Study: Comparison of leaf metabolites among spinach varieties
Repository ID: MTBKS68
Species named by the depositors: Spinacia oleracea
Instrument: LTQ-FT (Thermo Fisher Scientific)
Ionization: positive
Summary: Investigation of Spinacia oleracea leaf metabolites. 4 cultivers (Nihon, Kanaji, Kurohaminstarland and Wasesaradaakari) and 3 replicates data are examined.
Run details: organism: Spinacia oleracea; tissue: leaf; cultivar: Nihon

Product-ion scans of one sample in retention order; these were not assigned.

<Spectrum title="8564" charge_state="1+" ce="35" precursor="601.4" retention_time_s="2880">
<x>181.2 203.2 207.3 221.2 237.2 247.0 283.2 287.1 301.3 357.4 367.2 375.4 377.2 385.2 393.3 421.4 427.5 445.4 491.3 509.3 565.3 583.3</x>
<intensity>6 5 6 35 4 5 8 8 5 4 4 6 5 5 11 5 4 6 22 55 15 100</intensity>
</Spectrum>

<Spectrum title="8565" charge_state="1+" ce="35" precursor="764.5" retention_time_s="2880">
<x>307.1 335.4 493.4 567.5 585.4 729.2</x>
<intensity>4 8 4 17 100 10</intensity>
</Spectrum>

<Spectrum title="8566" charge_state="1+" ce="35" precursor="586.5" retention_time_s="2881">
<x>213.3 336.4 395.5 461.4 475.4 476.5 487.5 488.3 490.4 493.4 494.4 501.4 502.3 511.5 512.4 516.5 528.0 530.4 549.5 550.4 567.5 568.5</x>
<intensity>5 5 6 5 13 18 5 5 5 34 44 5 8 12 18 7 6 8 5 9 58 100</intensity>
</Spectrum>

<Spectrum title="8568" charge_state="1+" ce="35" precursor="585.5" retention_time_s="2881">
<x>185.3 309.2 327.2 335.3 337.4 341.4 395.4 433.3 461.4 473.3 475.3 487.3 493.4 501.4 503.4 511.4 515.3 527.4 529.4 543.4 549.4 567.5</x>
<intensity>5 6 6 6 6 6 7 6 8 6 23 9 58 7 5 27 7 5 8 6 8 100</intensity>
</Spectrum>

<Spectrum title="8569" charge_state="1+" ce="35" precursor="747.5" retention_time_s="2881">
<x>405.3 479.2 583.4 585.5 627.3 651.4 669.3 675.3 693.4 711.3 728.7 729.3</x>
<intensity>5 4 4 100 6 5 8 7 19 23 5 38</intensity>
</Spectrum>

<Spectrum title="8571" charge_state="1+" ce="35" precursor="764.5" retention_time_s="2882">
<x>307.3 335.2 493.4 567.3 585.5 729.0</x>
<intensity>5 7 5 16 100 5</intensity>
</Spectrum>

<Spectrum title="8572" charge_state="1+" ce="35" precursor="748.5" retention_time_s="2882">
<x>275.2 336.5 401.4 406.1 480.4 568.1 568.7 585.4 586.4 600.3 607.6 614.6 628.4 638.2 640.6 652.4 670.0 670.7 676.5 694.4 712.4 730.4</x>
<intensity>4 3 5 5 5 5 9 23 100 4 4 5 5 4 4 12 8 4 6 25 13 53</intensity>
</Spectrum>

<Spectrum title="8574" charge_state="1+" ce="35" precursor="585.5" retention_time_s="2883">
<x>213.3 309.2 335.4 337.4 369.2 383.3 395.3 447.4 457.3 461.4 463.3 473.3 475.3 487.3 489.4 493.4 501.4 511.4 515.3 529.4 549.4 567.4</x>
<intensity>4 5 5 4 4 5 4 4 4 9 4 8 22 7 6 57 9 17 7 6 8 100</intensity>
</Spectrum>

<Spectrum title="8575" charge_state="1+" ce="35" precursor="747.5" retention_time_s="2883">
<x>335.2 377.0 405.3 567.5 583.3 585.4 597.5 627.5 651.4 669.2 675.4 693.4 711.4 729.3</x>
<intensity>4 4 4 4 4 100 4 4 7 4 7 11 28 47</intensity>
</Spectrum>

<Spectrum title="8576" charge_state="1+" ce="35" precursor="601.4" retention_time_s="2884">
<x>203.4 209.3 211.2 221.3 223.3 247.2 275.2 286.2 287.3 299.3 300.5 301.3 367.3 375.3 377.2 393.3 403.4 435.4 491.3 509.3 565.4 583.3</x>
<intensity>5 5 4 24 4 4 4 3 5 4 4 5 4 4 5 14 5 5 28 40 15 100</intensity>
</Spectrum>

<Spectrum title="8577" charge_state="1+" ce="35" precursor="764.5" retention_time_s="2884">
<x>307.2 309.3 335.3 493.3 567.4 584.9 585.5 729.2</x>
<intensity>4 3 5 4 14 7 100 9</intensity>
</Spectrum>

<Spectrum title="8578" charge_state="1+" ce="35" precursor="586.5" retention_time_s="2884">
<x>335.3 336.3 369.4 382.3 458.4 461.5 475.4 476.3 488.4 490.4 493.4 494.4 501.4 502.4 511.3 512.5 516.4 529.4 530.4 550.5 567.5 568.5</x>
<intensity>5 5 5 5 5 5 12 21 7 5 30 54 5 5 16 16 7 5 9 7 54 100</intensity>
</Spectrum>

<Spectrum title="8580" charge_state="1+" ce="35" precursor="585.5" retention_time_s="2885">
<x>227.2 231.3 279.2 309.3 313.3 337.4 351.3 395.3 461.4 463.4 473.3 475.4 487.4 489.4 493.4 501.4 511.5 515.3 529.5 543.4 549.4 567.4</x>
<intensity>6 4 6 6 6 6 4 4 7 5 10 18 8 5 52 5 20 8 9 4 5 100</intensity>
</Spectrum>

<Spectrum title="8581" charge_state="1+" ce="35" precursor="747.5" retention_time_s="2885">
<x>405.1 479.2 567.5 583.4 585.4 627.3 651.5 669.4 675.4 693.4 711.4 729.4</x>
<intensity>4 3 6 6 100 6 3 10 8 14 23 37</intensity>
</Spectrum>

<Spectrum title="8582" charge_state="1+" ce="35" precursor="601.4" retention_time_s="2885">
<x>203.2 207.2 209.2 213.2 221.2 237.3 265.3 285.2 286.2 299.2 301.3 353.4 367.2 375.3 376.9 393.3 403.1 421.2 491.3 509.3 565.4 583.4</x>
<intensity>7 7 5 6 35 4 6 5 5 5 10 4 7 6 5 17 5 5 30 50 15 100</intensity>
</Spectrum>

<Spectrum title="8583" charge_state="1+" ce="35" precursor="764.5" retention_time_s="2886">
<x>307.3 335.4 567.4 585.4 729.2</x>
<intensity>4 5 14 100 9</intensity>
</Spectrum>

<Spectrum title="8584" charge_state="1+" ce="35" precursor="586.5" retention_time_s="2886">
<x>309.3 327.3 395.4 461.3 462.3 473.4 475.4 476.4 487.4 488.3 493.3 494.3 501.3 502.3 511.4 512.4 515.2 529.5 530.4 550.5 567.4 568.4</x>
<intensity>6 6 7 6 8 6 23 17 8 6 54 42 8 6 21 17 7 9 7 8 100 82</intensity>
</Spectrum>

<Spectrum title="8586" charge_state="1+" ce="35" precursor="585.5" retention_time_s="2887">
<x>213.3 281.3 295.3 307.3 309.2 335.3 337.4 351.4 367.4 395.3 461.3 473.3 475.4 487.3 489.3 493.4 501.4 511.3 515.5 529.3 549.4 567.5</x>
<intensity>4 5 4 4 8 8 6 4 4 5 8 5 21 10 4 44 5 22 6 6 4 100</intensity>
</Spectrum>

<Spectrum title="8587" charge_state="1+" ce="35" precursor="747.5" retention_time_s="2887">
<x>307.3 433.2 461.4 469.5 497.1 517.1 567.4 583.4 584.8 585.5 597.5 609.4 651.3 669.4 675.3 693.4 711.3 728.8 729.5</x>
<intensity>3 5 6 4 4 3 5 5 8 100 3 4 8 12 5 18 23 10 39</intensity>
</Spectrum>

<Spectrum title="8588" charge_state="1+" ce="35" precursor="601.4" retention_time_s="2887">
<x>191.2 197.1 207.3 209.3 221.2 259.2 275.3 283.3 285.2 287.3 299.7 301.3 375.2 393.3 421.3 425.3 435.4 491.4 509.4 545.3 565.4 583.3</x>
<intensity>5 4 8 7 22 4 4 4 3 6 4 6 6 12 4 4 3 21 43 3 12 100</intensity>
</Spectrum>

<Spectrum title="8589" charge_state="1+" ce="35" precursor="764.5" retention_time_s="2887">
<x>333.3 335.3 493.4 567.4 584.7 585.5 729.4</x>
<intensity>3 4 4 15 4 100 8</intensity>
</Spectrum>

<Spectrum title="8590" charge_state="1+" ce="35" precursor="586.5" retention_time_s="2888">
<x>336.2 337.3 398.3 462.4 475.5 476.5 487.4 488.3 490.4 493.4 494.5 501.4 502.4 504.4 511.4 512.4 516.4 530.3 532.4 550.4 567.4 568.4</x>
<intensity>5 4 4 5 13 21 5 6 5 19 51 5 8 4 8 23 7 4 4 6 32 100</intensity>
</Spectrum>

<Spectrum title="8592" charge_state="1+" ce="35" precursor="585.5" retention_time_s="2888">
<x>199.3 255.2 297.4 307.3 337.3 349.3 365.2 373.4 381.4 447.2 461.4 475.4 487.4 489.4 493.4 501.3 511.3 515.4 529.4 531.4 549.5 567.5</x>
<intensity>5 5 5 6 6 6 7 6 7 5 8 29 11 5 58 8 20 10 9 5 6 100</intensity>
</Spectrum>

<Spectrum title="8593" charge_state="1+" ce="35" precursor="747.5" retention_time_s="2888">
<x>307.4 377.3 395.3 405.1 415.5 451.2 461.5 479.1 567.4 583.3 584.9 585.6 627.3 637.7 639.4 669.3 675.4 693.5 711.5 729.4</x>
<intensity>7 3 4 8 3 5 3 3 4 7 10 100 4 3 3 10 8 21 26 48</intensity>
</Spectrum>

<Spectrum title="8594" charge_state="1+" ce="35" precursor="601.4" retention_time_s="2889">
<x>197.3 203.3 207.3 209.3 211.1 221.2 283.2 287.3 299.3 300.3 301.2 357.3 375.3 393.4 403.4 421.3 425.3 435.3 491.3 509.4 565.4 583.4</x>
<intensity>5 6 6 7 5 28 4 5 5 6 8 6 9 14 5 5 5 6 23 49 12 100</intensity>
</Spectrum>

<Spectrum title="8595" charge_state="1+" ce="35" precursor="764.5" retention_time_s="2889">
<x>307.2 335.3 493.4 567.5 585.4 729.3</x>
<intensity>6 7 5 21 100 10</intensity>
</Spectrum>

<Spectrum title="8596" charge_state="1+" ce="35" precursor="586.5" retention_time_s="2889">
<x>227.3 241.2 309.3 336.4 396.3 460.5 462.4 474.3 475.4 476.5 488.4 493.3 494.4 501.4 502.3 511.4 512.4 516.4 530.4 550.3 567.4 568.5</x>
<intensity>4 5 5 7 4 4 6 5 12 14 9 25 47 5 10 9 27 8 8 6 42 100</intensity>
</Spectrum>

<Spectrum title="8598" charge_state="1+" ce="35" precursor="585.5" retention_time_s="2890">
<x>213.2 307.3 309.3 335.3 337.3 341.3 405.3 409.4 423.5 449.3 461.4 473.5 475.3 487.3 489.5 493.5 501.5 511.3 515.4 529.4 549.4 567.5</x>
<intensity>5 6 5 4 6 5 4 6 4 4 9 7 27 10 4 49 6 23 10 5 9 100</intensity>
</Spectrum>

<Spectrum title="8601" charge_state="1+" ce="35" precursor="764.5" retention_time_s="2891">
<x>307.3 335.2 567.5 585.4 729.2</x>
<intensity>4 6 18 100 11</intensity>
</Spectrum>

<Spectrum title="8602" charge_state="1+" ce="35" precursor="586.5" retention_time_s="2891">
<x>309.4 323.2 337.3 394.4 410.4 434.4 447.5 462.3 474.4 475.4 476.4 487.4 488.3 493.3 494.4 502.4 511.5 512.4 530.5 550.5 567.4 568.4</x>
<intensity>4 4 6 4 5 4 5 7 7 8 27 5 7 21 47 5 8 20 7 7 34 100</intensity>
</Spectrum>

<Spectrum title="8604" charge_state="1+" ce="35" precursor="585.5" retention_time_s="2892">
<x>213.2 307.2 309.3 335.3 337.5 341.3 355.3 369.3 381.3 391.3 447.3 461.4 473.3 475.3 487.4 493.4 501.4 511.4 515.3 529.3 549.4 567.5</x>
<intensity>6 5 6 6 6 5 5 6 6 5 5 14 7 25 9 63 10 24 8 6 12 100</intensity>
</Spectrum>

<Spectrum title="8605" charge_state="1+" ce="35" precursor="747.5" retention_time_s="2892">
<x>307.2 405.2 461.2 511.4 567.5 583.4 585.5 609.6 627.5 651.4 669.4 675.4 693.3 711.4 729.3</x>
<intensity>5 6 3 3 5 5 100 3 8 7 5 7 19 22 38</intensity>
</Spectrum>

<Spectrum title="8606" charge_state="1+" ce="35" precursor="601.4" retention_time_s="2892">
<x>181.2 191.2 207.2 209.3 221.2 287.3 300.2 301.3 313.3 357.4 375.3 385.2 393.3 403.4 421.4 425.3 491.4 509.3 527.3 545.3 565.4 583.4</x>
<intensity>4 4 8 4 29 4 7 6 4 5 5 4 14 4 4 5 26 42 6 5 12 100</intensity>
</Spectrum>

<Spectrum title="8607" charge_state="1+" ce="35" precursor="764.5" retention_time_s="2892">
<x>335.3 475.5 493.3 567.4 585.4 729.3</x>
<intensity>5 3 3 16 100 7</intensity>
</Spectrum>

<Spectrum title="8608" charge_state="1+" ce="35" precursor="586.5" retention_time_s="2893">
<x>308.4 328.3 396.4 402.4 420.5 430.4 462.4 474.3 475.7 476.4 488.4 490.3 493.7 494.4 502.3 512.5 516.4 530.5 544.3 550.6 567.8 568.4</x>
<intensity>4 5 4 4 4 4 5 8 5 20 11 5 8 49 6 19 7 9 4 6 8 100</intensity>
</Spectrum>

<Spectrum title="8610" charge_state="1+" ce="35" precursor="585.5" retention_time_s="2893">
<x>215.2 309.2 333.3 335.4 337.3 341.4 395.4 415.4 447.4 461.3 473.4 475.3 487.4 489.4 493.4 501.3 511.3 515.5 529.3 539.4 549.4 567.4</x>
<intensity>5 5 5 5 6 6 5 5 5 9 6 21 8 10 45 8 24 6 10 6 7 100</intensity>
</Spectrum>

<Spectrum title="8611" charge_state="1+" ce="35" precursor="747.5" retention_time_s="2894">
<x>395.3 443.3 451.2 461.4 469.3 479.4 567.5 583.3 585.5 627.5 651.4 663.5 669.4 675.3 693.4 711.3 729.2</x>
<intensity>4 4 4 5 3 6 7 4 100 4 9 4 8 7 18 22 42</intensity>
</Spectrum>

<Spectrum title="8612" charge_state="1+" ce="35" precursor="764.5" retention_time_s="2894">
<x>335.4 493.5 567.4 585.4 729.4</x>
<intensity>4 3 19 100 12</intensity>
</Spectrum>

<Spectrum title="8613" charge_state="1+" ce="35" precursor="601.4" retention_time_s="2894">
<x>181.1 203.2 209.2 221.2 225.3 227.2 286.3 287.4 300.2 301.2 367.4 375.3 377.3 387.4 393.4 421.1 425.3 491.2 509.2 527.5 565.4 583.4</x>
<intensity>4 5 6 23 4 6 4 6 4 9 4 6 5 4 11 4 4 21 47 5 17 100</intensity>
</Spectrum>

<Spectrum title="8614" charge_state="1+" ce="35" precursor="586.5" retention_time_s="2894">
<x>227.2 310.2 420.5 462.4 474.5 475.6 476.5 487.4 488.4 490.3 493.6 494.4 502.5 511.3 512.4 516.5 530.5 540.4 549.6 550.5 567.4 568.4</x>
<intensity>5 5 4 9 6 12 18 5 9 5 24 47 8 7 17 10 6 5 7 7 29 100</intensity>
</Spectrum>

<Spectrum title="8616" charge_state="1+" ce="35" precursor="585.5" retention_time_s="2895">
<x>185.3 213.3 215.3 309.2 327.3 335.4 369.3 377.2 435.3 461.4 473.4 475.4 487.4 489.3 493.4 501.4 511.4 529.4 543.5 549.5 557.4 567.4</x>
<intensity>6 5 5 6 5 5 4 5 4 9 5 18 9 6 46 7 23 6 4 6 5 100</intensity>
</Spectrum>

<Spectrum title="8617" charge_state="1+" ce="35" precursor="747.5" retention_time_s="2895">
<x>335.4 404.9 479.2 583.3 585.4 627.4 651.6 669.3 675.5 693.3 711.5 729.3</x>
<intensity>5 4 5 6 100 10 7 11 8 18 21 38</intensity>
</Spectrum>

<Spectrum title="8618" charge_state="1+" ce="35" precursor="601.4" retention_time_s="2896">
<x>203.3 207.2 213.3 221.2 237.3 247.3 265.3 286.3 300.4 301.2 365.3 367.3 375.3 377.3 393.3 421.3 435.4 491.3 509.4 545.2 565.4 583.4</x>
<intensity>4 5 4 23 4 4 3 5 3 5 4 4 6 4 15 4 6 22 31 5 14 100</intensity>
</Spectrum>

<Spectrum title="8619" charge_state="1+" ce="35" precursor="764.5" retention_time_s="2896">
<x>307.3 335.3 493.4 515.4 567.5 585.4 729.2</x>
<intensity>3 10 5 4 15 100 8</intensity>
</Spectrum>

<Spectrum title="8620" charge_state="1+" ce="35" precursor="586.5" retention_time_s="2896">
<x>199.2 213.3 310.4 356.3 396.3 462.3 474.3 475.7 476.4 484.3 487.3 488.3 493.3 494.4 498.4 502.5 511.5 512.5 516.4 550.3 567.6 568.5</x>
<intensity>6 5 5 5 5 6 5 9 15 5 4 5 13 49 4 8 8 22 4 7 21 100</intensity>
</Spectrum>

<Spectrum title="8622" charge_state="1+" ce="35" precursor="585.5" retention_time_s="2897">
<x>213.3 307.2 309.4 323.3 333.3 337.3 369.3 381.3 395.4 409.4 423.3 447.4 461.3 473.3 475.3 487.3 493.4 501.3 511.5 529.3 549.4 567.5</x>
<intensity>4 4 6 4 5 5 4 6 5 4 4 6 4 8 20 8 44 5 20 6 9 100</intensity>
</Spectrum>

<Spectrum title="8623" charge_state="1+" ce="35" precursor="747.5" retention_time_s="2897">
<x>307.3 377.3 387.3 405.3 433.2 567.6 583.5 585.4 609.6 627.2 637.2 651.4 669.2 675.4 693.3 711.4 729.3</x>
<intensity>3 4 11 3 4 3 5 100 3 5 3 9 11 6 22 19 42</intensity>
</Spectrum>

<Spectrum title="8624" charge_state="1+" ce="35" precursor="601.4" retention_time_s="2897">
<x>182.8 191.3 207.2 209.3 221.2 223.4 239.3 263.3 265.2 285.4 287.2 301.3 313.2 375.3 393.3 403.1 425.5 491.4 509.3 527.4 565.3 583.4</x>
<intensity>4 5 7 5 36 5 4 4 4 5 6 6 6 6 23 4 4 24 44 4 14 100</intensity>
</Spectrum>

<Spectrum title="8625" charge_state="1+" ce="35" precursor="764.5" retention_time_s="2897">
<x>307.4 335.3 475.3 493.4 567.4 584.9 585.5 729.3</x>
<intensity>5 7 4 5 19 9 100 9</intensity>
</Spectrum>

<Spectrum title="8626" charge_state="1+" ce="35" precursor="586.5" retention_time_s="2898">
<x>213.2 215.2 241.4 335.2 338.3 382.4 461.3 475.4 476.4 488.4 493.4 494.5 501.4 502.4 511.4 512.4 516.3 530.4 532.5 550.6 567.4 568.4</x>
<intensity>8 5 6 5 5 5 7 11 23 9 41 45 6 10 15 16 6 6 5 11 59 100</intensity>
</Spectrum>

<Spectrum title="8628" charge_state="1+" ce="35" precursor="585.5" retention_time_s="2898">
<x>305.3 307.3 309.4 313.3 335.3 337.3 383.3 393.3 395.4 401.4 409.4 461.2 473.5 475.4 487.4 493.3 501.3 511.2 515.4 529.5 549.5 567.4</x>
<intensity>5 5 6 5 5 7 5 5 6 6 6 7 5 25 5 62 9 25 8 6 8 100</intensity>
</Spectrum>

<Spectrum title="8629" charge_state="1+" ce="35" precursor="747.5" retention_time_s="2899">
<x>307.3 317.2 397.3 583.5 585.5 609.4 627.4 655.2 665.3 668.9 669.6 675.4 693.5 711.4 729.4</x>
<intensity>4 3 4 7 100 3 6 4 3 5 8 7 16 29 43</intensity>
</Spectrum>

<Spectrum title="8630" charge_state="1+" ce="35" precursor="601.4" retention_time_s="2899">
<x>203.2 207.3 209.3 221.3 247.3 251.4 286.2 287.4 299.3 300.3 301.2 375.4 377.4 393.3 403.3 421.5 435.5 491.3 509.3 527.3 565.4 583.3</x>
<intensity>4 4 5 21 4 5 5 5 4 7 8 8 4 14 5 5 5 25 55 6 16 100</intensity>
</Spectrum>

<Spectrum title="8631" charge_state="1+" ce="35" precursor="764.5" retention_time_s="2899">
<x>307.3 335.3 493.3 567.4 585.4 729.3</x>
<intensity>4 5 6 20 100 11</intensity>
</Spectrum>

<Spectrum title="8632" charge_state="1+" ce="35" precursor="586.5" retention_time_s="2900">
<x>215.3 299.3 368.4 396.3 448.4 462.3 474.4 475.4 476.4 488.4 493.4 494.5 501.4 502.3 511.3 512.3 516.4 530.4 540.5 550.5 567.5 568.5</x>
<intensity>5 6 5 6 5 5 7 13 18 9 25 49 5 8 11 31 7 6 5 7 49 100</intensity>
</Spectrum>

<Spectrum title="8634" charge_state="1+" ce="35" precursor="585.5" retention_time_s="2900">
<x>241.3 255.2 309.3 317.3 335.3 337.2 395.3 447.5 449.4 461.4 473.4 475.3 487.3 493.5 501.4 503.4 511.4 515.4 529.4 549.3 557.4 567.4</x>
<intensity>4 4 8 4 8 7 7 5 5 10 7 27 9 51 8 5 23 9 6 6 5 100</intensity>
</Spectrum>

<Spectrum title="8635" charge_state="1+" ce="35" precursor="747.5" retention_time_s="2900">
<x>307.3 405.3 461.4 497.2 567.7 583.5 585.4 609.4 627.3 651.4 669.4 693.4 711.4 728.7 729.4</x>
<intensity>5 5 3 5 3 4 100 3 6 9 12 17 27 9 38</intensity>
</Spectrum>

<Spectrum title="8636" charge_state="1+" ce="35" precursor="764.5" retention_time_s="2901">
<x>307.2 335.2 475.3 493.3 567.4 585.3 729.2</x>
<intensity>4 5 3 6 17 100 9</intensity>
</Spectrum>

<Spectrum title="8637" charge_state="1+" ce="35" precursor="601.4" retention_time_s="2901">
<x>203.3 209.3 221.1 235.3 249.3 283.0 286.2 287.3 299.3 301.2 343.1 375.3 377.3 393.3 421.3 425.3 435.3 491.3 509.4 547.3 565.4 583.4</x>
<intensity>8 7 25 6 5 4 5 4 4 8 4 4 6 11 5 5 5 19 41 6 12 100</intensity>
</Spectrum>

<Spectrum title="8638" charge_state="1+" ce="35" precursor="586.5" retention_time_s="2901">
<x>309.3 337.3 342.6 382.4 408.4 448.3 474.5 475.5 476.4 484.5 488.4 490.3 493.4 494.4 502.4 511.4 512.5 516.5 530.6 550.5 567.6 568.4</x>
<intensity>5 6 6 6 5 5 6 9 19 5 7 6 13 57 12 9 19 6 8 11 26 100</intensity>
</Spectrum>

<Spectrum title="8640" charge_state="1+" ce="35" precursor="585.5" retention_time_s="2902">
<x>199.2 241.2 307.3 309.3 335.3 337.3 355.4 381.4 447.3 461.4 463.2 473.3 475.4 487.5 489.4 493.5 501.4 511.2 515.3 529.5 549.3 567.4</x>
<intensity>5 5 5 6 7 7 4 5 4 10 5 5 22 7 4 51 8 24 5 9 5 100</intensity>
</Spectrum>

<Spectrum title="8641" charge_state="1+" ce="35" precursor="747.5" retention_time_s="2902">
<x>261.3 405.4 478.9 583.5 585.5 669.2 675.4 693.5 711.4 729.5</x>
<intensity>4 3 3 7 100 8 7 13 15 40</intensity>
</Spectrum>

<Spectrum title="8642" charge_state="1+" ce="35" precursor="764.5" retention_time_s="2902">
<x>335.3 475.3 493.4 567.4 585.4 728.8 729.4</x>
<intensity>7 3 4 14 100 3 8</intensity>
</Spectrum>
